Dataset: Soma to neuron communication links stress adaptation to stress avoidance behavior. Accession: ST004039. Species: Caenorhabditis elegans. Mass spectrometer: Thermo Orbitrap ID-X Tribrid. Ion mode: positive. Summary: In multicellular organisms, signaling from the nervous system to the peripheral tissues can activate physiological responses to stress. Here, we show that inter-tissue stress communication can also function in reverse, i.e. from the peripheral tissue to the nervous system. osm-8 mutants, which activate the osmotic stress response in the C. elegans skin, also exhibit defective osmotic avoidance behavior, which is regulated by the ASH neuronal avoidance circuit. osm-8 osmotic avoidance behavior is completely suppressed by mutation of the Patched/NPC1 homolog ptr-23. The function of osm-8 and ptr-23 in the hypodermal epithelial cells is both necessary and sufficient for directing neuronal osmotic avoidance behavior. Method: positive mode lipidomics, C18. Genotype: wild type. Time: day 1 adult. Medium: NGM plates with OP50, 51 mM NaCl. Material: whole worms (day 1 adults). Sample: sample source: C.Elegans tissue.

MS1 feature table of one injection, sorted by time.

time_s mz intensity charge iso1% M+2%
389 834.5722 2.6e5 - - -
390 885.5938 1.6e6 1 30 -
390 538.3865 5.2e5 - - -
390 814.5606 2.4e5 - - -
390 688.4913 2.1e5 - - -
393 837.5281 6.7e5 2 92 -
393 913.6414 4.6e5 - - -
395 838.5583 8.6e5 1 69 -
395 1250.2941 4.8e5 2 198 -
395 827.1755 2.0e5 - - -
395 432.7459 1.8e5 - - -
396 383.3881 1.6e6 1 42 -
396 927.6576 3.9e5 1 71 -
396 338.3415 3.2e5 - - -
396 825.9016 2.9e5 - - -
396 365.3776 2.1e5 - - -
396 775.5096 1.9e5 - - -
398 826.6189 4.3e5 1 59 -
398 914.6470 2.0e5 - - -
398 957.6688 1.9e5 - - -
399 864.4938 3.2e5 - - -
399 943.6523 2.8e5 1 73 -
399 849.0218 2.5e5 - - -
401 1365.9561 1.9e6 1 87 39
401 776.5427 2.8e5 - - -
401 798.5041 1.9e5 - - -
402 810.5631 2.4e5 1 52 -
402 854.5893 2.2e5 - - -
402 322.1860 2.1e5 - - -
402 301.1644 1.8e5 - - -
404 676.4908 2.7e5 1 39 -
404 840.5744 2.6e5 1 57 -
404 446.2746 2.0e5 - - -
404 762.5069 2.0e5 1 43 -
404 796.5474 1.8e5 1 62 -
404 360.2016 1.7e5 - - -
405 786.5639 1.4e6 1 48 11
405 392.2642 2.3e5 - - -
405 448.2903 2.2e5 - - -
407 822.5636 9.0e5 - - -
407 820.5482 6.4e5 1 49 -
407 406.2433 3.6e5 - - -
407 829.5830 2.8e5 - - -
407 808.5477 2.2e5 1 53 -
407 853.5770 2.1e5 - - -
407 344.2065 2.0e5 - - -
407 774.5272 1.9e5 1 49 -
407 492.2800 1.6e5 - - -
408 346.2222 4.0e5 - - -
408 955.9444 2.4e5 - - -
408 404.2277 2.1e5 - - -
408 488.3943 1.7e5 - - -
408 956.2795 1.7e5 - - -
410 288.1804 1.9e5 - - -
410 434.2382 1.6e5 - - -
410 462.3058 1.6e5 - - -
411 834.5041 5.4e5 1 42 -
411 830.5893 5.2e5 1 54 -
411 870.5753 3.3e5 1 66 -
411 384.3835 2.7e5 1 41 -
411 796.5118 1.8e5 1 34 -
413 714.5065 1.2e6 1 49 16
413 836.5194 7.9e5 - - -
413 774.5060 7.3e5 1 57 -
413 724.4909 2.6e5 1 34 -
413 302.1960 2.5e5 - - -
413 734.4754 2.3e5 - - -
414 872.5905 4.0e5 1 47 -
414 334.2223 2.6e5 - - -
414 418.2797 2.2e5 - - -
414 374.2535 1.7e5 - - -
416 800.5794 3.2e5 - - -
416 842.5903 2.8e5 1 46 -
416 446.3626 2.8e5 1 39 -
416 464.2852 2.0e5 - - -
416 744.5174 1.9e5 - - -
416 478.3007 1.7e5 - - -
417 762.5644 2.0e5 1 55 -
419 778.5592 2.5e5 - - -
419 854.5894 2.0e5 - - -
420 825.0217 2.4e5 - - -
420 316.2117 2.1e5 - - -
420 826.5601 1.8e5 - - -
422 802.5865 1.1e6 1 46 -
422 919.6521 2.6e5 1 52 -
422 889.6421 2.6e5 1 78 -
422 802.6146 2.2e5 - - -
422 794.4960 2.2e5 1 43 -
424 702.5064 1.1e6 1 47 13
424 1241.9403 7.3e5 1 82 42
424 814.0293 5.2e5 - - -
424 840.4931 3.4e5 1 59 -
424 1214.2941 3.1e5 2 146 -
424 556.4415 1.7e5 - - -
424 903.6575 1.7e5 - - -
424 664.4910 1.7e5 - - -
425 798.5277 3.1e5 1 38 -
425 906.5222 1.9e5 - - -
428 780.5172 2.7e5 1 52 -
428 348.2378 1.9e5 - - -
